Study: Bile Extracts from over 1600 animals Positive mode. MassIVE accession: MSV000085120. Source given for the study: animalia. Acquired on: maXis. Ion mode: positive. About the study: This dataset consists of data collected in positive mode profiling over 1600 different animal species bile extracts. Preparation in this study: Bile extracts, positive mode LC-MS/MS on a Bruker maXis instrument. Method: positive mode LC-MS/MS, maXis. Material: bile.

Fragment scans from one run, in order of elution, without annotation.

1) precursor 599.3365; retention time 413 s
121.1050	41
199.0262	33
229.1733	87
230.1857	32
251.1650	40
423.3053	999
424.3112	293
425.3053	70
427.1950	34
599.3337	138

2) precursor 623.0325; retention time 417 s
331.9561	146
393.9698	206
413.9753	144
415.9785	175
455.9864	238
475.9935	274
477.9875	322
540.0053	999
558.0156	337
623.0299	930

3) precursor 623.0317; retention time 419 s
393.9678	238
413.9752	177
415.9732	149
455.9883	226
475.9933	213
477.9887	381
540.0082	999
541.0092	163
558.0151	418
623.0336	877

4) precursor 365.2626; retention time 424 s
95.0901	32
160.1201	32
167.0252	39
175.1574	38
281.1564	27
331.2267	28
365.2633	999

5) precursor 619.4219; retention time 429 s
289.9455	110
331.9504	133
393.9687	239
413.9756	186
415.9746	126
455.9874	211
475.9955	211
477.9909	323
540.0052	999
558.0162	310

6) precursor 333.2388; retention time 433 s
95.0883	64
231.0945	52
333.2376	999

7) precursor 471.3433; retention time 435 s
145.1073	44
214.9232	37
227.1411	39
469.2933	39
471.3451	999

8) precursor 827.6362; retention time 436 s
184.0756	294
379.2827	999
380.2257	57
380.2878	171
471.2378	63
471.3362	712
472.2807	51
472.3459	254
473.3412	54
489.3497	91

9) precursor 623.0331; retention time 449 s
393.9661	315
413.9740	194
415.9706	156
455.9871	220
475.9985	210
477.9905	387
540.0073	999
541.0159	150
558.0156	363
623.0338	905

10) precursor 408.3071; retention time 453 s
136.0760	143
150.0938	140
164.1065	195
178.1228	393
184.0759	200
206.1549	247
248.1674	144
250.1790	999
251.1855	225
266.1730	219

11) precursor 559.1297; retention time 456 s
225.0483	45
226.0441	29
226.0678	27
227.0471	23
286.9989	39
299.0583	31
301.0645	25
356.0598	26
357.0586	41
559.1299	999

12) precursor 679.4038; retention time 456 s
184.0793	75
200.9537	45
226.9449	70
245.1393	65
307.2260	48
503.3738	999
504.3247	51
504.3782	522
559.1328	48
562.0834	49

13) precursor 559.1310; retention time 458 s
130.0363	45
223.0646	81
224.0677	53
225.0355	46
226.0373	56
299.0584	83
300.0645	106
301.0528	52
382.3232	56
559.1289	999

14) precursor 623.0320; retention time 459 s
217.0342	138
393.9747	274
413.9769	191
449.3781	146
455.9853	329
475.9973	176
477.9884	261
540.0049	999
558.0148	303
623.0338	788

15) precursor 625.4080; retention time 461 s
199.0226	83
217.0357	77
449.3734	64
455.9691	43
477.9928	59
540.0117	172
541.0018	45
558.0229	55
622.0291	999
623.0338	298

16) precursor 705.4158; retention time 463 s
184.0756	150
529.2916	91
529.3849	999
530.3873	362
531.3203	31
531.3901	105
647.3514	41
647.3987	74
648.4123	22
705.4222	121

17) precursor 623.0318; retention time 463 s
331.9573	165
393.9693	196
413.9756	175
449.3741	221
455.9785	156
475.9984	214
477.9868	423
540.0088	999
558.0141	258
623.0295	791

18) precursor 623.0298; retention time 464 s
393.9722	195
413.9717	166
415.9682	114
449.3713	301
455.9852	159
475.9971	222
477.9897	378
540.0079	999
558.0157	379
623.0328	809

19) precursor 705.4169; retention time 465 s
184.0726	315
226.9433	61
529.3846	999
530.3893	422
531.3898	103
532.3920	42
571.3473	59
647.3601	96
648.3673	42
705.4167	153

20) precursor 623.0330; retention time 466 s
393.9730	305
413.9794	226
415.9771	204
455.9890	281
475.9907	391
477.9895	493
540.0023	999
541.0047	155
558.0187	383
623.0305	978

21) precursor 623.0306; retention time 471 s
351.9567	122
393.9744	244
415.9726	145
455.9854	163
457.9869	124
475.9923	211
477.9881	376
540.0073	999
558.0152	372
623.0298	792

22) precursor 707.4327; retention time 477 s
531.4014	999
532.4018	317
533.4030	63
707.4330	149

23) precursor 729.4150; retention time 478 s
184.0703	72
217.1209	175
220.9442	43
221.0022	98
325.1781	47
325.2124	82
329.2388	56
557.2756	49
727.4391	40
729.4102	999

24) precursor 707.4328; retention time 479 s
184.0749	41
531.2727	55
531.3989	999
532.4064	256
533.4084	49
707.4324	111

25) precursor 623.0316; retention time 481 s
331.9547	298
393.9626	216
413.9760	198
415.9708	163
455.9870	210
475.9890	292
477.9945	346
540.0052	999
558.0147	307
623.0289	873

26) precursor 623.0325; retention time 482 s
331.9527	133
393.9705	183
415.9768	186
455.9914	221
475.9949	285
477.9917	453
540.0035	999
541.0135	208
558.0197	343
623.0317	884

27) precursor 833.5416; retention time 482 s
184.0411	138
184.0764	999
185.0811	79
318.2881	70
652.5948	72
657.5012	373
658.4670	193
658.5168	250
659.5171	133
833.5317	67

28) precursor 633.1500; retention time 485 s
199.0252	11
223.0650	13
226.9632	12
286.0115	17
299.0471	14
304.0097	14
355.0563	11
357.0663	19
359.0315	13
633.1503	999

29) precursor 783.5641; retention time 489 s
146.9854	52
184.0730	627
226.9500	34
301.1366	78
393.2955	999
394.3026	148
395.2997	62
413.2634	654
414.2684	172
415.2694	36

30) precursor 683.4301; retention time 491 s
216.9223	37
310.2121	34
425.8575	36
507.2474	50
507.4013	999
508.3125	39
508.3402	42
508.3979	324
509.4027	64
683.4307	131

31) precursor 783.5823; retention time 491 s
125.0056	52
146.9566	64
146.9909	55
158.9683	44
184.0758	999
185.0793	50
313.2809	54
393.2856	109
394.2881	48
413.2657	106

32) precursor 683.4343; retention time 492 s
184.8818	84
229.2393	68
333.9428	80
507.3217	104
507.4016	999
508.3298	73
508.4067	502
509.4078	80
568.3039	108
683.4366	80

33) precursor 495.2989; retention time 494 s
109.0962	62
184.0745	97
184.8832	92
268.2968	66
270.3162	84
283.2646	56
428.3719	52
495.3022	999

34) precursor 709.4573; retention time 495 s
184.0641	43
274.9340	49
531.3773	47
531.4065	87
532.4143	73
533.3190	59
533.4120	999
534.4230	317
535.4207	110
709.4515	148

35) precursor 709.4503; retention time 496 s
226.9540	67
531.3655	50
531.4094	58
533.2451	50
533.4086	999
534.4189	265
535.4245	59
706.5363	56
707.1578	57
709.4476	132

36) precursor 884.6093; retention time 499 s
155.1249	57
184.0755	112
189.0831	60
200.9495	103
218.9250	72
305.9531	59
324.8008	64
555.2682	61
675.5338	72
884.5962	999

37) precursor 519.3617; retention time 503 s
135.0045	78
169.0874	55
182.9003	58
184.8912	65
225.0385	63
225.0678	121
225.1114	999
226.1113	118
317.2446	104
519.3668	116

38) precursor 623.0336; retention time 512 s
331.9546	176
393.9658	278
413.9767	159
455.9860	259
457.9859	127
475.9919	274
477.9897	408
540.0019	999
558.0212	334
623.0333	894

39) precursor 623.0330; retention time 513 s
331.9512	184
393.9739	214
415.9668	173
455.9929	238
475.9935	195
477.9899	375
540.0037	999
540.9938	150
558.0193	364
623.0297	824

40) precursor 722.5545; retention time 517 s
184.0754	69
203.0565	11
242.8448	11
280.2693	9
294.8609	10
310.8411	12
560.4975	14
586.2719	12
586.3240	14
722.5565	999

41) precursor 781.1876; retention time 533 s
223.0675	11
226.9483	9
300.0573	14
355.0644	14
356.0703	17
357.0696	17
359.0292	17
360.0265	15
586.3188	8
781.1874	999

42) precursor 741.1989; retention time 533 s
167.0580	339
225.0452	231
239.0957	279
299.0605	999
300.0669	198
355.0721	145
359.0269	412
360.0310	217
361.0242	160
415.0336	164

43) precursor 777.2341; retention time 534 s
184.0731	578
223.0679	364
226.9487	307
285.0032	291
299.0662	480
355.0705	999
356.0650	400
359.0244	876
373.0921	317
429.0861	311

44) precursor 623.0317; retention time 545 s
226.9587	242
331.9575	223
393.9719	339
415.9667	171
455.9792	225
477.9908	359
540.0027	999
540.9969	209
558.0194	407
623.0305	990

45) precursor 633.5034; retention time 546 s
158.9663	126
179.1109	47
193.0334	43
200.9531	89
226.9530	355
227.9606	84
294.8667	60
349.2350	62
631.4885	149
633.4988	999

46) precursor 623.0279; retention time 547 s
331.9471	237
393.9641	260
415.9663	409
455.9812	373
475.9872	372
477.9907	704
539.9982	999
541.0088	183
557.9966	370
623.0253	877

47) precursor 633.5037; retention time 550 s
226.9568	25
313.2702	48
314.2861	25
321.2404	104
322.2426	26
377.2674	68
378.2688	20
630.4852	22
631.4778	139
633.5037	999

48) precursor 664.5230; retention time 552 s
226.9504	157
314.2636	136
351.2480	483
352.2581	197
353.2310	110
407.2804	332
661.5131	408
662.4924	282
662.5357	196
664.5193	999

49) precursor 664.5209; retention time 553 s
158.9655	327
175.0263	138
226.9547	616
311.2946	278
313.2723	138
351.2624	247
661.5022	227
661.5372	244
662.4989	277
664.5252	999

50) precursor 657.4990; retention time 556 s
158.9679	103
200.9458	87
216.9219	118
218.9251	148
226.9526	225
319.2193	318
320.2161	82
375.2421	164
587.3138	81
657.5016	999

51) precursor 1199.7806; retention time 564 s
226.9375	75
226.9581	141
360.0225	48
362.9194	59
420.8937	66
1197.7720	61
1199.7914	999

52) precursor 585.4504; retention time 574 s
135.0006	121
158.9683	147
176.0632	71
216.9180	98
226.9444	78
331.2053	126
348.9818	62
529.3923	82
530.3719	58
585.4435	999

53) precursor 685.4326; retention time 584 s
216.9218	6
685.4313	999

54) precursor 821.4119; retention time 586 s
216.9273	61
226.9493	123
264.2666	44
639.6003	64
685.2904	87
685.4365	999
686.4406	426
686.5933	47
687.4267	104
687.4730	76

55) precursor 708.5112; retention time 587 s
200.9478	306
439.2061	174
495.2652	999
496.2769	193
551.3233	552
552.3145	230
607.3434	241
607.3974	583
608.3923	277
663.4496	239

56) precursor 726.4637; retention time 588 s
685.4343	999
686.4391	455
687.4437	110
726.4625	27

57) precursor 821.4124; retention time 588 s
158.9646	196
216.9257	127
226.9515	443
282.2791	210
615.5060	118
638.6172	132
685.2552	92
685.4311	999
686.4379	425
687.4401	133

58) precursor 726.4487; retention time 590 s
226.9539	24
685.2502	28
685.4335	999
686.4376	429
687.4406	107

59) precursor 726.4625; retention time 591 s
218.9196	21
685.2933	48
685.4333	999
686.4369	448
687.4445	100

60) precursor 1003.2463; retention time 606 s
158.9629	126
226.9507	375
299.0582	134
355.0706	166
356.0648	121
359.0173	89
361.0328	87
362.9138	123
430.9164	91
1003.2501	999

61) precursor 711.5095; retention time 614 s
198.9221	58
226.9496	126
238.9628	57
358.2615	48
643.4252	52
643.5249	999
644.5239	357
645.5314	83
646.5603	55
666.3940	52

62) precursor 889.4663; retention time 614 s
158.9667	677
176.9731	56
216.9220	68
226.9492	999
270.9745	124
346.9830	57
486.9050	68
618.5478	62
822.6243	113
823.6447	63

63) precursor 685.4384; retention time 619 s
218.8990	46
226.9504	115
280.0119	46
313.2620	66
617.5114	999
618.4277	51
618.5143	417
619.4114	50
619.5212	50
685.4305	760

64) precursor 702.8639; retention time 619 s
135.0096	59
158.9708	322
226.8868	38
226.9517	999
227.9590	44
294.9392	63
297.9945	38
298.0282	45
329.2464	43
362.9193	124

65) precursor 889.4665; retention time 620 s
158.9041	76
158.9676	683
200.9536	63
226.9536	999
294.9411	186
751.0416	57
822.6526	92
823.5266	58
823.6607	50
824.6064	61

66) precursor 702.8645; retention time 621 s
158.9706	176
200.9595	52
204.9852	44
226.9529	999
227.9532	46
294.9394	101
302.1213	44
362.8395	48
362.9249	62
430.8853	49

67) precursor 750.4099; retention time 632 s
226.9501	64
270.9725	41
709.2545	74
709.3786	999
710.2402	45
710.3818	575
711.3810	509
712.3076	40
712.3793	230
750.4105	80

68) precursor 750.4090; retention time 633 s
158.9670	47
226.9543	71
617.5174	27
693.3436	63
709.3749	999
710.3782	532
711.3755	396
712.3085	44
712.3910	145
713.4010	31

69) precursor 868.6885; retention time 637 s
158.9558	78
158.9723	103
200.9590	92
226.9492	384
227.9543	51
358.9368	57
362.9172	68
392.8846	77
430.9115	54
868.6859	999

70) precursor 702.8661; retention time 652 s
158.9684	165
169.0406	41
200.9511	41
226.9536	999
227.9509	49
228.9563	68
294.9394	93
362.9243	146
569.3803	47

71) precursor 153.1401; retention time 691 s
96.0865	104
98.0877	53
111.0953	43
123.1016	48
124.0992	43
125.1119	115
153.1420	999

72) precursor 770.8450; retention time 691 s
158.9674	190
169.0450	59
226.9503	999
294.9284	90
362.9359	74
430.9116	131
476.0355	52
706.9650	75

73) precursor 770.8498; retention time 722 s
158.9674	133
176.0614	26
224.7827	27
226.9517	999
227.9602	29
294.9304	113
298.0282	29
362.8752	27
362.9213	96
430.9062	23

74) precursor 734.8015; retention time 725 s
132.9966	66
134.9850	107
158.9655	360
200.9468	63
226.9501	999
227.9422	103
247.0090	66
294.9437	124
362.9250	118
463.1962	89

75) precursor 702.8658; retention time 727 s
135.0046	25
158.9647	304
226.8839	43
226.9515	999
227.9582	49
228.9576	43
294.9366	118
298.0207	20
362.9194	70
430.8978	21

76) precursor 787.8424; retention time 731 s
158.9636	140
174.9475	88
184.0767	247
200.9532	107
226.9509	999
243.9431	293
294.9490	87
310.9212	81
362.9244	72
586.3079	270

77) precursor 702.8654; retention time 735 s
158.9670	237
226.8866	26
226.9523	999
227.9499	23
294.9365	31
362.9283	112
430.9136	30
498.8974	20

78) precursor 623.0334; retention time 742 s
331.9517	145
393.9656	291
413.9768	146
415.9696	186
455.9880	264
475.9988	210
477.9813	330
540.0051	999
558.0203	310
623.0324	886

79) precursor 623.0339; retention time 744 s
331.9509	113
393.9699	234
413.9686	129
415.9741	121
455.9857	171
476.0005	198
477.9897	345
540.0077	999
558.0134	265
623.0331	753

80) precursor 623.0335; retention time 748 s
331.9548	152
393.9723	205
413.9784	150
415.9727	140
455.9882	168
475.9924	213
477.9880	368
540.0042	968
558.0151	339
623.0297	999

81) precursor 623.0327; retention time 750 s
331.9556	154
393.9698	254
413.9767	212
455.9847	232
475.9925	210
477.9888	463
540.0063	956
541.0090	172
558.0142	326
623.0308	999

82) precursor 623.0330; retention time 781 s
393.9706	233
413.9782	168
415.9696	128
455.9904	209
475.9945	232
477.9903	336
540.0054	999
541.0116	122
558.0183	325
623.0327	815

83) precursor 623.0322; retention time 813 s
331.9541	149
393.9667	242
413.9776	149
415.9708	136
455.9903	214
475.9929	221
477.9897	425
540.0059	999
558.0168	339
623.0315	861

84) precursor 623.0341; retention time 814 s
393.9707	250
413.9770	165
415.9749	136
455.9860	202
475.9928	227
477.9902	362
540.0046	999
541.0103	143
558.0162	298
623.0320	802
